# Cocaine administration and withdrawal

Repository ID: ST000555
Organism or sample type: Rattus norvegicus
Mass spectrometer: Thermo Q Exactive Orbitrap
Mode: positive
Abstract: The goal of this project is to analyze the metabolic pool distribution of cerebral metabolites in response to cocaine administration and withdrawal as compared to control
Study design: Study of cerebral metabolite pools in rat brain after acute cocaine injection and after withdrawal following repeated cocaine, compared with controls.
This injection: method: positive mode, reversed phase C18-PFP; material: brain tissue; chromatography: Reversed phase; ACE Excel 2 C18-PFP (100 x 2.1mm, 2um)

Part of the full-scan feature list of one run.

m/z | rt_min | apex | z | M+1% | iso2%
287.0 | 1.83 | 2.9e4 | - | - | -
172.3 | 1.84 | 1.0e5 | - | - | -
345.2 | 1.84 | 4.3e4 | - | - | -
171.1 | 1.84 | 3.5e4 | - | - | -
151.2 | 1.84 | 1.1e5 | - | - | -
225.9 | 1.85 | 1.2e5 | - | - | -
336.8 | 1.85 | 5.4e4 | - | - | -
243.3 | 1.85 | 5.4e4 | - | - | -
337.9 | 1.85 | 4.4e4 | - | - | -
660.0 | 1.85 | 4.0e4 | - | - | -
334.1 | 1.85 | 3.4e4 | - | - | -
283.0 | 1.85 | 3.1e4 | - | - | -
300.1 | 1.85 | 3.0e4 | - | - | -
333.8 | 1.86 | 7.9e4 | - | - | -
227.0 | 1.86 | 6.4e4 | - | - | -
713.7 | 1.86 | 4.6e4 | 1 | 60 | -
254.9 | 1.86 | 3.8e4 | - | - | -
257.8 | 1.86 | 3.2e4 | - | - | -
411.9 | 1.86 | 3.0e4 | - | - | -
364.1 | 1.86 | 2.8e4 | - | - | -
265.0 | 1.87 | 5.0e4 | - | - | -
296.9 | 1.87 | 3.6e4 | - | - | -
246.1 | 1.87 | 3.0e4 | - | - | -
277.1 | 1.87 | 6.7e4 | - | - | -
100.2 | 1.87 | 4.7e4 | - | - | -
251.1 | 1.87 | 3.7e4 | - | - | -
311.1 | 1.87 | 3.5e4 | - | - | -
525.8 | 1.87 | 3.5e4 | - | - | -
362.1 | 1.88 | 7.8e4 | - | - | -
203.2 | 1.89 | 5.6e4 | - | - | -
361.1 | 1.89 | 4.6e4 | - | - | -
216.2 | 1.89 | 3.0e4 | - | - | -
221.1 | 1.90 | 5.5e4 | - | - | -
404.1 | 1.90 | 5.1e4 | 1 | 42 | -
553.1 | 1.90 | 3.2e4 | - | - | -
436.0 | 1.91 | 3.6e4 | 1 | 32 | -
160.2 | 1.91 | 3.5e4 | - | - | -
364.8 | 1.91 | 3.2e4 | - | - | -
606.9 | 1.91 | 3.0e4 | - | - | -
398.1 | 1.91 | 3.0e4 | - | - | -
455.5 | 1.91 | 8.8e4 | 1 | 7 | -
418.1 | 1.91 | 7.6e4 | 1 | 29 | -
428.5 | 1.91 | 6.0e4 | 1 | 28 | -
490.1 | 1.91 | 4.8e4 | 1 | 36 | -
637.9 | 1.91 | 2.9e4 | - | - | -
257.1 | 1.92 | 1.2e5 | - | - | -
428.7 | 1.92 | 7.4e4 | 1 | 23 | -
352.1 | 1.92 | 7.2e4 | - | - | -
384.8 | 1.92 | 6.8e4 | - | - | -
385.5 | 1.92 | 3.7e4 | - | - | -
551.0 | 1.93 | 8.8e4 | 1 | 40 | -
209.9 | 1.93 | 6.4e4 | - | - | -
402.5 | 1.94 | 7.1e4 | - | - | -
382.2 | 1.95 | 8.3e4 | 1 | 30 | -
536.3 | 1.95 | 7.9e4 | 1 | 26 | -
226.1 | 1.95 | 3.6e4 | - | - | -
212.1 | 1.95 | 1.1e5 | - | - | -
246.2 | 1.95 | 3.2e4 | - | - | -
264.0 | 1.95 | 3.2e4 | - | - | -
219.2 | 1.95 | 2.8e4 | - | - | -
249.2 | 1.96 | 9.2e4 | 1 | 29 | -
195.1 | 1.96 | 9.1e4 | - | - | -
298.1 | 1.96 | 4.2e4 | - | - | -
176.1 | 1.96 | 3.1e4 | - | - | -
351.4 | 1.96 | 3.0e4 | - | - | -
526.4 | 1.96 | 2.8e4 | 1 | 54 | -
434.3 | 1.97 | 7.4e4 | - | - | -
234.1 | 1.97 | 5.1e4 | - | - | -
165.0 | 1.97 | 4.7e4 | - | - | -
155.1 | 1.97 | 3.1e4 | - | - | -
223.2 | 1.98 | 6.1e4 | - | - | -
525.4 | 1.98 | 3.0e4 | - | - | -
348.2 | 1.98 | 3.0e4 | - | - | -
403.8 | 1.98 | 4.5e4 | - | - | -
524.8 | 1.98 | 3.8e4 | 1 | 30 | -
361.5 | 1.99 | 6.4e4 | - | - | -
209.2 | 1.99 | 5.4e4 | - | - | -
373.1 | 1.99 | 3.3e4 | - | - | -
460.9 | 2.00 | 1.1e5 | 1 | 24 | 22
281.0 | 2.00 | 6.5e4 | 1 | 25 | -
595.0 | 2.00 | 3.5e4 | 1 | 32 | -
493.2 | 2.00 | 3.2e4 | 1 | 41 | -
499.6 | 2.00 | 3.1e4 | - | - | -
492.2 | 2.00 | 5.5e4 | - | - | -
242.1 | 2.00 | 5.4e4 | - | - | -
673.9 | 2.00 | 4.7e4 | 1 | 38 | -
319.1 | 2.00 | 4.5e4 | - | - | -
710.6 | 2.00 | 3.0e4 | - | - | -
238.3 | 2.01 | 4.2e4 | - | - | -
519.9 | 2.02 | 6.8e4 | 1 | 22 | -
576.8 | 2.02 | 6.6e4 | - | - | -
184.1 | 2.02 | 4.8e4 | - | - | -
382.1 | 2.02 | 4.0e4 | - | - | -
536.8 | 2.02 | 3.2e4 | - | - | -
630.5 | 2.02 | 2.9e4 | - | - | -
740.8 | 2.02 | 8.7e4 | 1 | 42 | -
473.3 | 2.02 | 6.8e4 | 1 | 30 | -
203.1 | 2.02 | 4.3e4 | - | - | -
631.1 | 2.02 | 4.1e4 | - | - | -
178.2 | 2.02 | 3.3e4 | - | - | -
749.2 | 2.02 | 3.2e4 | - | - | -
374.2 | 2.03 | 1.1e5 | - | - | -
419.1 | 2.03 | 7.0e4 | - | - | -
380.3 | 2.03 | 6.4e4 | - | - | -
512.2 | 2.03 | 4.0e4 | - | - | -
757.2 | 2.03 | 3.4e4 | - | - | -
342.0 | 2.04 | 1.2e5 | 1 | 26 | 13
386.1 | 2.04 | 1.1e5 | 1 | 15 | -
578.2 | 2.04 | 8.6e4 | - | - | -
545.9 | 2.04 | 6.3e4 | 1 | 27 | 10
257.1 | 2.04 | 5.5e4 | - | - | -
427.9 | 2.04 | 4.4e4 | - | - | -
698.9 | 2.04 | 3.8e4 | - | - | -
341.4 | 2.04 | 3.8e4 | - | - | -
409.9 | 2.04 | 3.2e4 | - | - | -
232.2 | 2.05 | 6.4e4 | - | - | -
201.0 | 2.05 | 6.2e4 | - | - | -
629.1 | 2.05 | 4.5e4 | - | - | -
233.2 | 2.05 | 3.9e4 | - | - | -
231.1 | 2.05 | 2.8e4 | - | - | -
229.1 | 2.05 | 8.7e4 | - | - | -
666.0 | 2.05 | 5.1e4 | 1 | 45 | -
264.0 | 2.05 | 3.8e4 | - | - | -
526.7 | 2.05 | 2.9e4 | - | - | -
230.0 | 2.05 | 2.9e4 | - | - | -
315.2 | 2.05 | 2.8e4 | - | - | -
95.4 | 2.06 | 9.4e4 | - | - | -
598.1 | 2.06 | 3.4e4 | - | - | -
293.4 | 2.06 | 3.1e4 | - | - | -
551.1 | 2.07 | 5.3e4 | 1 | 33 | -
657.5 | 2.07 | 4.2e4 | - | - | -
329.5 | 2.07 | 3.6e4 | - | - | -
261.1 | 2.07 | 3.6e4 | - | - | -
457.9 | 2.07 | 3.1e4 | - | - | -
591.0 | 2.07 | 4.9e4 | - | - | -
658.3 | 2.07 | 3.1e4 | 1 | 24 | -
161.1 | 2.08 | 3.1e4 | - | - | -
509.7 | 2.09 | 1.0e5 | 1 | 45 | -
238.1 | 2.09 | 8.4e4 | - | - | -
237.2 | 2.09 | 4.3e4 | - | - | -
645.9 | 2.09 | 4.2e4 | - | - | -
204.2 | 2.09 | 3.2e4 | - | - | -
627.0 | 2.09 | 2.8e4 | 1 | 55 | -
368.1 | 2.10 | 9.4e4 | - | - | -
152.2 | 2.10 | 5.4e4 | - | - | -
472.3 | 2.10 | 2.9e4 | - | - | -
679.2 | 2.10 | 2.7e4 | - | - | -
468.8 | 2.10 | 1.1e5 | - | - | -
228.2 | 2.10 | 4.0e4 | - | - | -
937.2 | 2.10 | 3.8e4 | 1 | 55 | -
484.5 | 2.10 | 3.4e4 | 1 | 36 | -
482.4 | 2.10 | 2.9e4 | - | - | -
553.2 | 2.11 | 2.8e4 | 1 | 33 | -
375.0 | 2.12 | 5.9e4 | - | - | -
295.2 | 2.12 | 4.9e4 | 1 | 32 | -
519.9 | 2.12 | 3.2e4 | - | - | -
180.2 | 2.12 | 9.5e4 | - | - | -
280.0 | 2.13 | 4.5e4 | - | - | -
258.6 | 2.13 | 4.4e4 | - | - | -
423.4 | 2.13 | 3.3e4 | - | - | -
187.0 | 2.14 | 4.1e4 | - | - | -
129.2 | 2.14 | 3.0e4 | - | - | -
218.1 | 2.14 | 3.0e4 | - | - | -
529.2 | 2.14 | 2.8e4 | - | - | -
253.1 | 2.15 | 5.1e4 | - | - | -
446.2 | 2.15 | 3.1e4 | 1 | 42 | -
435.9 | 2.17 | 5.9e4 | 1 | 29 | -
192.2 | 2.17 | 5.5e4 | - | - | -
301.4 | 2.17 | 4.9e4 | - | - | -
269.6 | 2.17 | 4.2e4 | - | - | -
193.2 | 2.17 | 3.2e4 | - | - | -
404.1 | 2.18 | 7.1e4 | - | - | -
213.1 | 2.18 | 6.5e4 | - | - | -
403.0 | 2.18 | 6.2e4 | - | - | -
435.0 | 2.18 | 2.8e4 | - | - | -
413.2 | 2.18 | 1.2e5 | - | - | -
300.4 | 2.18 | 5.8e4 | - | - | -
372.3 | 2.18 | 3.1e4 | - | - | -
821.2 | 2.19 | 5.1e4 | - | - | -
83.0 | 2.19 | 4.2e4 | - | - | -
743.3 | 2.19 | 4.0e4 | - | - | -
412.3 | 2.19 | 3.9e4 | - | - | -
397.9 | 2.20 | 1.1e5 | - | - | -
430.9 | 2.20 | 9.9e4 | 1 | 26 | -
264.7 | 2.20 | 7.1e4 | - | - | -
815.8 | 2.20 | 4.4e4 | - | - | -
349.0 | 2.20 | 3.6e4 | - | - | -
354.2 | 2.20 | 3.6e4 | - | - | -
335.6 | 2.20 | 3.4e4 | - | - | -
350.1 | 2.20 | 2.9e4 | - | - | -
223.2 | 2.20 | 1.0e5 | - | - | -
281.2 | 2.20 | 9.8e4 | 1 | 17 | -
117.2 | 2.20 | 6.4e4 | - | - | -
317.9 | 2.20 | 5.4e4 | 1 | 15 | -
869.9 | 2.20 | 5.0e4 | 1 | 69 | -
372.9 | 2.20 | 4.1e4 | - | - | -
443.1 | 2.20 | 3.1e4 | - | - | -
134.2 | 2.20 | 3.0e4 | - | - | -
338.7 | 2.20 | 3.0e4 | - | - | -
426.9 | 2.20 | 3.0e4 | - | - | -
